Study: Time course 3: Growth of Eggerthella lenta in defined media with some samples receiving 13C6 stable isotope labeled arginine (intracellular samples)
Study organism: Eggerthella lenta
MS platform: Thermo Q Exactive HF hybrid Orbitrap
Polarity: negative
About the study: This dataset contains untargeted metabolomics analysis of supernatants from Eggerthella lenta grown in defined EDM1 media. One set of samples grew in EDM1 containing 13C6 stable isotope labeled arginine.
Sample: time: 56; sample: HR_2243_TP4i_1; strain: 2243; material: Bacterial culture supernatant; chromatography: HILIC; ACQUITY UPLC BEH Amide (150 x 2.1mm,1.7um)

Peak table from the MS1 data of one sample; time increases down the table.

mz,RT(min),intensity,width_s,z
186.9039,1.13,8.8e4,2,-
403.8838,1.13,8.0e4,2,-
288.9006,1.13,7.5e4,5,-
261.8646,1.13,7.0e4,2,-
228.1607,1.13,6.9e4,3,-
212.8644,1.13,4.7e4,4,-
131.0543,1.13,3.3e4,7,-
255.9294,1.13,3.1e4,5,-
271.9239,1.13,3.0e4,7,-
411.8552,1.14,1.0e5,4,-
75.0088,1.14,6.4e4,10,-
318.8718,1.15,1.2e5,4,-
195.8110,1.15,8.7e4,4,-
186.0021,1.15,8.5e4,5,-
275.8245,1.15,7.0e4,3,-
112.6482,1.15,5.9e4,6,-
96.0092,1.15,5.3e4,7,-
202.9983,1.15,4.9e4,5,-
172.0980,1.15,4.9e4,6,-
283.8562,1.15,4.8e4,3,-
187.0977,1.15,4.0e4,7,-
129.0194,1.15,3.8e4,9,-
133.0667,1.15,3.5e4,7,-
165.0558,1.15,3.0e4,7,-
262.9119,1.15,2.9e4,5,-
413.8519,1.15,2.8e4,3,-
233.1548,1.15,2.6e4,15,-
159.0857,1.15,2.5e4,14,-
186.1138,1.15,2.0e4,11,-
205.8400,1.15,2.0e4,7,-
158.0461,1.15,1.9e4,8,-
296.8923,1.16,1.9e5,4,-
333.8389,1.16,1.8e5,4,-
89.0245,1.16,1.6e5,11,-
130.9442,1.16,1.5e5,6,-
257.8194,1.16,1.5e5,5,-
255.8224,1.16,1.4e5,5,-
102.0198,1.16,1.4e5,7,-
335.8358,1.16,1.1e5,4,-
192.0668,1.16,1.1e5,10,-
197.8081,1.16,9.6e4,5,-
347.8895,1.16,8.5e4,5,-
240.8555,1.16,8.2e4,4,-
212.8824,1.16,7.7e4,4,-
291.8995,1.16,7.1e4,3,-
134.0472,1.16,6.7e4,16,-
99.0088,1.16,6.6e4,6,-
392.8959,1.16,6.5e4,4,-
273.8276,1.16,5.7e4,5,-
259.8165,1.16,5.5e4,4,-
137.0244,1.16,5.0e4,11,-
104.0354,1.16,4.9e4,12,-
341.8986,1.16,4.7e4,3,-
199.8052,1.16,4.7e4,5,-
260.9166,1.16,4.7e4,7,-
119.0542,1.16,4.7e4,8,-
277.9066,1.16,4.5e4,4,-
119.0349,1.16,4.3e4,7,-
360.8580,1.16,4.2e4,4,-
328.9041,1.16,3.8e4,4,-
104.9290,1.16,3.8e4,9,-
73.0296,1.16,3.4e4,7,-
184.0076,1.16,3.4e4,13,-
203.1038,1.16,3.3e4,8,-
185.0933,1.16,3.0e4,7,-
112.0041,1.16,2.7e4,9,-
100.0042,1.16,2.4e4,7,-
80.9750,1.16,2.4e4,9,-
191.0006,1.16,2.2e4,9,-
404.8466,1.16,1.9e4,5,-
178.0511,1.16,1.8e4,5,-
197.9633,1.17,1.7e5,4,-
118.0510,1.17,1.7e5,27,-
238.8584,1.17,1.4e5,5,-
326.9036,1.17,1.3e5,5,-
156.0667,1.17,7.4e4,24,-
263.8822,1.17,5.9e4,5,-
214.1451,1.17,4.5e4,3,-
248.8873,1.17,4.4e4,3,-
180.9731,1.17,3.7e4,5,-
114.0196,1.17,3.4e4,16,-
434.8453,1.17,3.4e4,4,-
171.0777,1.17,3.0e4,3,-
221.9031,1.17,2.6e4,7,-
110.0247,1.17,2.4e4,15,-
207.0511,1.17,1.9e4,5,-
275.9062,1.19,1.6e5,5,-
290.9010,1.19,1.4e5,4,-
68.9858,1.19,1.2e5,4,-
228.0702,1.19,5.5e4,16,-
123.0088,1.19,5.3e4,14,-
286.1849,1.19,4.0e4,7,-
244.8971,1.19,3.1e4,5,-
155.0463,1.19,2.6e4,15,-
73.2247,1.19,2.1e4,3,-
131.9444,1.19,2.0e4,4,-
73.2257,1.19,1.7e4,4,-
190.9752,1.20,5.4e4,8,-
247.8926,1.20,5.1e4,7,-
212.1299,1.20,4.7e4,6,-
143.9390,1.20,4.1e4,8,-
334.8640,1.20,3.5e4,7,-
355.8503,1.20,3.0e4,6,-
218.8766,1.20,2.8e4,7,-
493.8196,1.20,2.2e4,7,-
116.9516,1.20,2.1e4,5,-
116.9055,1.20,1.9e4,5,-
342.8538,1.20,1.9e4,6,-
240.9024,1.21,1.1e5,6,-
122.8941,1.21,7.9e4,7,-
226.9092,1.21,7.1e4,6,-
143.8652,1.21,5.6e4,6,-
174.9561,1.21,4.9e4,9,-
214.9385,1.21,3.2e4,7,-
222.9136,1.21,2.2e4,5,-
165.9294,1.21,2.2e4,6,-
484.7909,1.21,1.4e4,3,-
170.8709,1.21,1.4e4,5,-
179.1053,1.21,1.3e4,5,-
197.8900,1.22,1.0e5,5,-
103.9203,1.22,6.3e4,7,-
185.8658,1.22,5.2e4,9,-
188.8948,1.22,2.3e4,6,-
153.9001,1.22,2.2e4,5,-
251.0597,1.22,1.4e4,2,-
212.8853,1.23,1.7e5,5,-
180.8998,1.23,1.2e5,6,-
136.8631,1.23,1.1e5,7,-
170.8842,1.23,7.9e4,7,-
186.8977,1.23,7.6e4,6,-
190.8786,1.23,5.8e4,5,-
118.9269,1.23,4.1e4,7,-
161.9137,1.23,4.1e4,6,-
213.9169,1.23,3.8e4,4,-
87.9254,1.23,3.7e4,9,-
199.8871,1.23,3.6e4,6,-
60.4752,1.23,3.5e4,5,-
60.4761,1.23,2.7e4,5,-
124.8913,1.23,2.4e4,4,-
181.0871,1.23,2.1e4,4,-
204.9321,1.23,2.1e4,5,-
163.0404,1.23,2.1e4,3,-
388.8422,1.23,2.0e4,7,-
184.8899,1.23,1.9e4,4,-
180.1087,1.23,1.8e4,5,-
92.9201,1.23,1.8e4,4,-
274.8592,1.23,1.6e4,3,-
194.9056,1.23,1.6e4,5,-
165.9092,1.23,1.5e4,3,-
188.8878,1.23,1.3e4,4,-
239.9039,1.24,2.0e5,6,-
105.9895,1.24,1.7e5,10,-
163.9289,1.24,1.5e5,7,-
191.9322,1.24,1.3e5,12,-
117.9287,1.24,1.2e5,8,-
349.8676,1.24,1.1e5,7,1
114.9341,1.24,6.5e4,6,-
366.8575,1.24,6.3e4,8,-
159.8868,1.24,6.2e4,5,-
136.9099,1.24,5.7e4,7,-
386.8418,1.24,5.6e4,6,-
199.0978,1.24,5.6e4,4,-
135.0453,1.24,4.9e4,4,-
285.2074,1.24,4.5e4,3,-
321.8725,1.24,4.4e4,6,-
98.9492,1.24,4.2e4,6,-
129.9758,1.24,3.9e4,5,-
353.8495,1.24,3.7e4,5,-
205.9235,1.24,3.7e4,5,-
180.9191,1.24,3.5e4,5,-
249.9222,1.24,3.5e4,5,-
182.8967,1.24,3.3e4,7,-
227.1291,1.24,3.3e4,3,-
190.9387,1.24,3.2e4,4,-
215.1656,1.24,3.0e4,3,-
228.9048,1.24,3.0e4,5,-
186.9058,1.24,2.6e4,3,-
211.9148,1.24,2.5e4,8,-
98.9069,1.24,2.5e4,6,-
149.9133,1.24,2.4e4,4,-
185.8959,1.24,2.3e4,9,-
182.9887,1.24,2.2e4,4,-
202.9292,1.24,2.1e4,6,-
364.8748,1.24,2.0e4,3,-
238.9159,1.24,2.0e4,3,-
182.9194,1.24,1.9e4,6,-
166.8918,1.24,1.9e4,3,-
142.9443,1.24,1.5e4,5,-
383.8480,1.24,1.5e4,4,-
145.0507,1.24,1.4e4,3,-
140.9862,1.25,2.0e5,6,-
167.0715,1.25,1.2e5,3,-
85.9997,1.25,9.6e4,8,-
165.0225,1.25,7.0e4,7,-
203.9369,1.25,6.5e4,8,-
90.9886,1.25,4.4e4,7,-
123.9020,1.25,4.0e4,5,-
143.0713,1.25,3.5e4,3,-
213.8835,1.25,3.5e4,7,-
114.0560,1.25,3.4e4,16,-
99.0453,1.25,3.0e4,5,-
161.8848,1.25,2.6e4,5,-
214.0812,1.25,2.5e4,5,-
340.8365,1.25,2.4e4,5,-
201.1498,1.25,2.2e4,5,-
190.8886,1.25,1.9e4,7,-
138.8601,1.25,1.8e4,5,-
403.8316,1.25,1.8e4,3,-
138.0197,1.25,1.8e4,5,-
162.9400,1.25,1.7e4,4,-
136.0994,1.25,1.7e4,3,-
94.9805,1.25,1.7e4,5,-
62.9854,1.25,1.5e4,4,-
185.0821,1.26,1.6e5,3,-
159.1027,1.26,1.1e5,5,-
119.0171,1.26,8.1e4,3,-
264.9477,1.26,7.9e4,3,-
187.1341,1.26,4.3e4,5,-
171.1027,1.26,3.6e4,4,-
197.0822,1.26,3.4e4,3,-
299.2595,1.26,3.3e4,3,-
112.0406,1.26,3.3e4,9,-
328.2320,1.26,2.5e4,6,-
276.0180,1.26,1.8e4,4,-
228.9698,1.27,2.0e5,17,-
116.0718,1.27,2.0e5,15,-
85.0296,1.27,2.0e5,2,-
171.0663,1.27,1.3e5,5,-
173.1184,1.27,1.1e5,3,-
257.1761,1.27,9.6e4,2,-
175.9813,1.27,5.8e4,12,-
271.2281,1.27,4.6e4,3,-
103.9766,1.27,4.2e4,3,-
368.8580,1.27,2.6e4,6,-
165.0750,1.27,2.4e4,7,-
232.7642,1.27,2.2e4,8,-
157.0870,1.27,1.5e4,5,-
213.9640,1.28,1.7e5,3,-
181.0143,1.28,6.3e4,3,-
183.8982,1.28,4.9e4,16,-
255.9295,1.28,3.5e4,8,-
404.8466,1.28,3.0e4,9,-
237.9033,1.28,2.8e4,4,-
101.9810,1.28,2.4e4,3,-
215.0744,1.28,2.2e4,16,-
405.0289,1.28,2.2e4,2,-
201.1133,1.28,1.8e4,3,-
187.9471,1.28,1.5e4,5,-
212.8817,1.29,1.7e5,8,-
288.9004,1.29,1.5e5,6,-
68.9986,1.29,6.1e4,6,-
260.9164,1.29,5.9e4,6,-
180.9732,1.29,5.1e4,8,-
212.0196,1.29,4.9e4,18,-
91.0054,1.29,4.3e4,4,-
275.8243,1.29,2.2e4,6,-
229.1446,1.30,1.8e5,2,-
145.0870,1.30,1.6e5,3,-
430.8631,1.30,2.0e4,6,-
297.1532,1.31,5.4e4,5,-
157.0506,1.31,5.2e4,5,-
314.8794,1.31,3.1e4,4,-
113.9263,1.31,2.0e4,19,-
438.8740,1.31,2.0e4,5,-
234.7618,1.31,2.0e4,6,-
112.6482,1.32,9.5e4,4,-
341.8983,1.32,5.1e4,6,-
152.9781,1.32,4.7e4,4,-
273.8275,1.32,3.0e4,6,-
271.9246,1.32,2.7e4,6,-
214.9260,1.32,2.3e4,8,-
142.9291,1.32,2.0e4,11,-
309.9012,1.34,2.0e5,4,-
264.9346,1.34,1.7e5,3,-
392.8959,1.34,1.5e5,3,-
212.9110,1.34,1.4e5,6,-
241.9137,1.34,1.2e5,7,-
398.8868,1.34,1.1e5,3,-
401.8853,1.34,9.9e4,3,-
154.9739,1.34,6.6e4,6,-
347.8895,1.34,6.5e4,6,-
411.8551,1.34,6.4e4,5,-
485.8424,1.34,4.9e4,6,-
328.9042,1.34,3.8e4,6,-
479.8686,1.34,3.7e4,4,-
236.9297,1.34,3.3e4,43,-
231.8849,1.34,3.3e4,6,-
146.9722,1.34,3.2e4,16,-
172.9580,1.34,2.8e4,16,-
413.8520,1.34,2.6e4,6,-
256.9210,1.34,2.6e4,6,-
271.0158,1.34,2.2e4,5,-
417.8548,1.35,5.8e4,7,-
335.8358,1.36,7.3e4,9,-
342.8969,1.36,3.8e4,6,-
303.9139,1.36,2.6e4,8,-
238.8584,1.37,1.5e5,10,-
333.8388,1.37,9.8e4,9,-
297.9249,1.37,4.9e4,9,-
202.9981,1.37,3.9e4,9,-
377.0344,1.37,3.2e4,11,-
119.0350,1.37,2.7e4,11,-
266.8793,1.37,2.7e4,9,-
141.0017,1.37,2.4e4,13,-
293.8987,1.37,2.3e4,4,-
103.9766,1.37,2.2e4,6,-
131.0544,1.37,1.9e4,7,-
242.8527,1.37,1.6e4,4,-
393.8498,1.37,1.6e4,3,-
360.8579,1.37,1.5e4,3,-
240.8555,1.38,8.8e4,9,-
328.2319,1.38,7.3e4,5,1
190.8810,1.38,5.3e4,17,-
343.8679,1.38,2.9e4,9,-
232.7641,1.38,2.4e4,3,-
146.0459,1.38,2.3e4,32,-
237.9032,1.38,2.1e4,3,-
285.8534,1.38,1.8e4,3,-
101.9810,1.38,1.7e4,6,-
317.9298,1.38,1.7e4,3,-
150.9345,1.38,1.6e4,39,-
364.8742,1.38,1.5e4,34,-
112.0405,1.38,1.4e4,3,-
236.0963,1.39,6.2e4,5,-
146.9067,1.39,3.9e4,18,-
129.9364,1.39,2.8e4,26,-
298.9432,1.39,2.7e4,23,-
350.8683,1.39,2.2e4,22,-
213.1135,1.39,2.0e4,3,-
212.0634,1.39,2.0e4,38,-
233.1549,1.39,1.9e4,36,-
90.9999,1.39,1.6e4,3,-
405.0291,1.39,1.6e4,7,-
335.8624,1.39,1.5e4,16,-
198.0021,1.39,1.5e4,4,-
117.9191,1.39,1.4e4,26,-
165.0013,1.39,1.4e4,4,-
493.8202,1.39,1.4e4,8,-
215.9820,1.39,1.4e4,9,-
155.0463,1.39,1.3e4,14,-
196.0110,1.40,2.7e4,4,-
257.1399,1.40,2.4e4,4,-
131.0907,1.40,2.2e4,8,-
157.8720,1.40,1.6e4,5,-
197.8082,1.40,1.4e4,7,-
214.1451,1.42,1.7e5,3,-
90.9877,1.42,5.6e4,12,-
203.1039,1.42,2.5e4,48,-
179.1053,1.42,1.4e4,10,-
287.0226,1.43,6.1e4,2,-
172.0406,1.43,3.2e4,7,-
201.0770,1.43,1.9e4,4,-
337.8618,1.43,1.7e4,38,-
199.0977,1.43,1.5e4,11,-
137.0245,1.45,1.8e5,10,-
91.0202,1.45,5.4e4,17,-
163.0249,1.45,3.2e4,4,-
128.0718,1.45,2.1e4,43,-
231.9452,1.45,1.8e4,16,-
105.9895,1.46,2.0e5,6,-
136.8632,1.46,1.4e5,41,-
112.9992,1.46,9.8e4,4,-
233.9361,1.46,4.8e4,40,-
122.8941,1.46,4.0e4,6,-
318.0444,1.46,3.9e4,5,-
157.9313,1.46,2.3e4,43,-
218.9737,1.46,1.7e4,5,-
100.9462,1.46,1.7e4,41,-
173.1045,1.46,1.5e4,36,-
185.0933,1.46,1.4e4,40,-
187.9088,1.46,1.3e4,9,-
201.9326,1.46,1.3e4,9,-
127.0401,1.47,3.5e4,5,-
152.9864,1.49,1.1e5,10,-
200.1294,1.49,5.2e4,3,-
190.9181,1.49,2.2e4,7,-
319.0285,1.49,2.1e4,7,-
408.8238,1.49,1.7e4,31,-
157.0507,1.50,1.0e5,5,-
215.8687,1.50,4.9e4,40,-
136.9098,1.50,4.7e4,39,-
286.1849,1.50,3.4e4,10,-
221.8426,1.50,3.0e4,25,-
123.9020,1.50,3.0e4,39,-
103.9203,1.50,2.9e4,10,-
172.0253,1.50,2.5e4,5,-
290.8541,1.50,2.4e4,36,-
227.8946,1.50,2.2e4,13,-
484.7911,1.50,2.1e4,37,-
204.0515,1.50,1.9e4,8,-
384.8465,1.50,1.7e4,17,-
113.0608,1.50,1.7e4,7,-
154.0147,1.50,1.6e4,6,-
143.0350,1.50,1.5e4,17,-
342.8538,1.50,1.5e4,38,-
138.0561,1.51,1.4e5,4,-
267.0474,1.51,3.4e4,6,-
334.8640,1.51,2.1e4,39,-
243.1241,1.51,1.5e4,7,-
486.7671,1.51,1.5e4,32,-
